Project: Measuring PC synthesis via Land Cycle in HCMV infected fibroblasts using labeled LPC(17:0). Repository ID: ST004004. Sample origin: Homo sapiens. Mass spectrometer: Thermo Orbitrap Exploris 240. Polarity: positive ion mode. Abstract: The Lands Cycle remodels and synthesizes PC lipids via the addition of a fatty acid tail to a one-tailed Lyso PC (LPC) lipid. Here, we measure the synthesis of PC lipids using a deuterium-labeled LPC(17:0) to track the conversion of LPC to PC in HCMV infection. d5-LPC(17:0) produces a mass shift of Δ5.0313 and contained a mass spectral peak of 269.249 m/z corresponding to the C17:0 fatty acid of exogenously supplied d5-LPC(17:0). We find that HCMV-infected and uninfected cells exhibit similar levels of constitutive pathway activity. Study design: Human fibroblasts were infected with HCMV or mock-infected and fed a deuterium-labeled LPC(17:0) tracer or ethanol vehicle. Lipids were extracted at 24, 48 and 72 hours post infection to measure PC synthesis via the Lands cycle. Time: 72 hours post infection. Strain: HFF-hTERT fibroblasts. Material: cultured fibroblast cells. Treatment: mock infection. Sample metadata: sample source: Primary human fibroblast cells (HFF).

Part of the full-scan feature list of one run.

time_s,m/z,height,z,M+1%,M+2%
706,472.2174,6.0e4,-,-,-
707,925.7950,3.2e5,1,71,22
707,864.7999,2.4e5,-,-,-
707,911.8782,2.3e5,1,64,-
707,964.7371,1.5e5,1,67,-
707,843.6823,1.5e5,1,40,-
707,349.2947,7.5e4,-,-,-
707,897.8609,7.5e4,-,-,-
707,551.3561,7.4e4,-,-,-
707,1048.8318,7.1e4,-,-,-
707,484.2751,4.8e4,-,-,-
707,926.8516,3.9e5,1,69,33
707,881.6981,3.4e5,1,69,19
707,1573.4295,3.4e5,1,86,-
707,892.8315,3.1e5,1,67,-
707,1572.4284,2.2e5,-,-,-
707,1027.9726,1.4e5,1,67,-
707,934.7842,1.4e5,1,61,-
707,933.7113,1.0e5,-,-,-
707,971.7276,8.8e4,-,-,-
707,312.3260,7.8e4,-,-,-
707,420.2188,7.8e4,-,-,-
707,1578.4238,7.6e4,-,-,-
707,988.7176,6.9e4,-,-,-
707,529.4141,5.0e4,-,-,-
707,504.3127,4.8e4,-,-,-
708,661.5316,1.3e5,1,47,-
708,286.3014,9.8e4,-,-,-
708,279.0932,9.4e4,-,-,-
708,974.8978,7.4e4,-,-,-
708,710.6804,7.1e4,-,-,-
708,335.2791,6.4e4,-,-,-
708,563.4134,5.2e4,-,-,-
708,952.8312,4.8e4,-,-,-
709,886.7296,8.0e4,1,72,-
709,948.8343,7.3e4,1,71,-
709,573.4399,5.6e4,-,-,-
709,963.9006,5.4e4,-,-,-
709,488.3369,5.0e4,-,-,-
709,349.2587,4.6e4,-,-,-
710,711.5471,1.0e5,-,-,-
710,732.6648,8.6e4,-,-,-
710,718.5304,6.5e4,-,-,-
710,969.6932,5.9e4,-,-,-
710,381.2975,5.3e4,-,-,-
710,940.9035,4.6e4,-,-,-
711,911.7880,2.1e5,-,-,-
711,221.1172,9.9e4,-,-,-
711,915.7395,9.4e4,1,85,-
711,760.6956,9.3e4,-,-,-
711,225.1961,7.2e4,-,-,-
711,526.4311,4.8e4,-,-,-
711,995.8818,1.4e5,-,-,-
711,994.8785,1.3e5,-,-,-
711,415.2114,7.7e4,-,-,-
711,852.7958,6.2e4,-,-,-
711,741.6790,5.8e4,-,-,-
712,923.8769,2.1e5,-,-,-
712,576.5065,5.1e4,-,-,-
713,910.7843,3.8e5,-,-,-
713,1006.8786,2.1e5,1,65,-
713,927.7399,1.5e5,1,51,-
713,964.8312,5.7e4,-,-,-
713,379.1306,4.5e4,-,-,-
713,394.1781,4.3e4,-,-,-
714,894.8471,3.8e5,1,83,36
714,815.7089,1.5e5,1,68,-
714,893.7467,1.0e5,-,-,-
714,922.7158,6.6e4,-,-,-
714,587.4556,5.5e4,-,-,-
714,426.3424,5.4e4,-,-,-
715,721.5889,3.7e5,1,59,-
715,800.7270,3.7e5,1,68,-
715,692.6335,1.4e5,-,-,-
715,737.5625,1.0e5,-,-,-
715,697.5888,1.0e5,1,64,-
715,776.7229,9.7e4,-,-,-
715,786.7115,6.6e4,-,-,-
715,678.3629,5.6e4,-,-,-
715,768.7064,5.3e4,-,-,-
715,565.4340,4.5e4,-,-,-
716,891.7396,4.4e5,-,-,-
716,575.5031,1.3e5,-,-,-
716,904.7948,5.9e4,-,-,-
716,766.5799,4.8e4,-,-,-
716,736.6959,1.5e5,-,-,-
716,431.2427,7.2e4,-,-,-
716,731.6155,5.5e4,-,-,-
716,909.7743,5.2e4,-,-,-
717,948.8002,2.2e5,1,63,-
717,904.8181,1.9e5,-,-,-
717,687.5472,1.7e5,1,56,-
717,900.7458,1.2e5,-,-,-
717,489.4153,1.0e5,-,-,-
717,1032.8942,9.5e4,1,88,-
718,846.7548,1.9e5,1,73,-
718,1324.3688,1.1e5,2,88,-
718,633.5576,9.2e4,-,-,-
718,938.7016,8.0e4,-,-,-
718,563.5030,7.2e4,-,-,-
718,429.2401,6.4e4,-,-,-
718,665.3081,4.9e4,-,-,-
719,884.7707,3.9e5,1,63,-
719,925.8938,3.1e5,1,68,-
719,878.8152,2.2e5,-,-,-
719,947.7273,1.4e5,1,56,-
719,512.2641,4.9e4,-,-,-
719,429.0886,4.4e4,-,-,-
720,857.6981,1.6e5,1,61,-
720,964.7176,8.5e4,1,61,-
720,493.2584,6.3e4,-,-,-
720,953.7565,6.1e4,-,-,-
720,937.6983,5.4e4,-,-,-
721,930.7586,1.2e5,-,-,-
721,442.2951,6.7e4,-,-,-
721,282.2791,5.0e4,-,-,-
721,532.2750,4.7e4,-,-,-
721,601.4859,7.6e4,-,-,-
721,353.2660,4.7e4,-,-,-
722,892.8184,3.4e5,1,39,-
722,892.7433,3.1e5,-,-,-
722,975.9099,3.0e5,1,92,-
722,1647.4477,2.9e5,1,88,82
722,1008.8937,2.4e5,1,79,-
722,1646.4473,1.6e5,-,-,-
722,929.8343,1.5e5,-,-,-
722,907.7136,1.2e5,-,-,-
722,467.1651,7.4e4,-,-,-
723,738.7117,1.8e5,1,62,-
723,929.7554,1.5e5,-,-,-
723,717.6369,1.3e5,-,-,-
723,589.5188,5.4e4,-,-,-
723,484.1553,5.3e4,-,-,-
723,570.4572,4.6e4,-,-,-
724,659.5734,4.4e5,1,59,-
724,800.7270,1.8e5,1,52,-
724,654.6178,1.7e5,-,-,-
724,721.5888,1.5e5,-,-,-
724,655.6214,1.4e5,-,-,-
725,888.7453,2.2e5,1,56,-
725,484.2752,6.4e4,-,-,-
725,918.8105,4.9e4,-,-,-
725,796.7377,4.6e4,-,-,-
725,928.8140,2.6e5,1,18,22
725,936.7998,2.2e5,1,87,-
725,1021.8973,1.1e5,-,-,-
725,742.6491,1.1e5,1,67,-
725,913.8939,9.7e4,-,-,-
725,429.1454,9.4e4,-,-,-
725,1020.8947,8.6e4,-,-,-
725,700.2518,7.6e4,-,-,-
725,470.3686,5.3e4,-,-,-
726,829.8005,1.4e5,1,65,-
726,973.7433,1.2e5,1,67,-
726,536.1652,9.0e4,-,-,-
726,769.6730,7.9e4,-,-,-
726,551.5032,7.4e4,-,-,-
726,990.7340,7.2e4,-,-,-
726,462.2657,6.0e4,-,-,-
726,355.0700,5.6e4,-,-,-
727,870.8253,1.9e5,-,-,-
727,935.7263,1.3e5,1,68,-
727,845.6983,1.2e5,1,59,-
727,1360.8770,6.9e4,1,128,-
727,1361.3771,5.6e4,2,159,-
727,661.4923,5.4e4,-,-,-
728,938.8970,3.1e5,-,-,-
728,918.7591,2.2e5,1,31,-
728,866.8143,1.9e5,-,-,-
728,954.9192,1.3e5,-,-,-
728,924.8806,1.2e5,-,-,-
728,952.7175,1.1e5,-,-,-
728,1001.9255,1.0e5,1,84,-
728,866.7968,9.4e4,-,-,-
728,258.2701,8.7e4,-,-,-
728,925.6979,6.5e4,-,-,-
728,512.3369,5.5e4,-,-,-
728,922.7861,5.2e4,-,-,-
729,917.7549,2.3e5,-,-,-
729,1183.8356,8.1e4,-,-,-
729,933.7289,5.4e4,-,-,-
729,402.2082,5.0e4,-,-,-
729,768.7067,4.6e4,-,-,-
729,626.2332,4.3e4,-,-,-
730,559.4934,5.9e4,-,-,-
730,412.1886,5.3e4,-,-,-
730,420.2462,5.1e4,-,-,-
731,930.8470,4.3e5,1,84,-
731,860.7709,3.8e5,1,59,-
731,776.7268,3.3e5,1,54,-
731,909.7291,3.1e5,1,74,21
731,692.6333,2.7e5,1,65,-
731,697.5887,2.1e5,1,66,-
731,371.3155,6.2e4,-,-,-
731,429.2399,6.2e4,-,-,-
731,685.5889,5.7e4,-,-,-
731,823.7567,5.4e4,-,-,-
731,676.5560,4.9e4,-,-,-
732,906.8482,2.8e5,-,-,-
732,577.5187,2.4e5,-,-,-
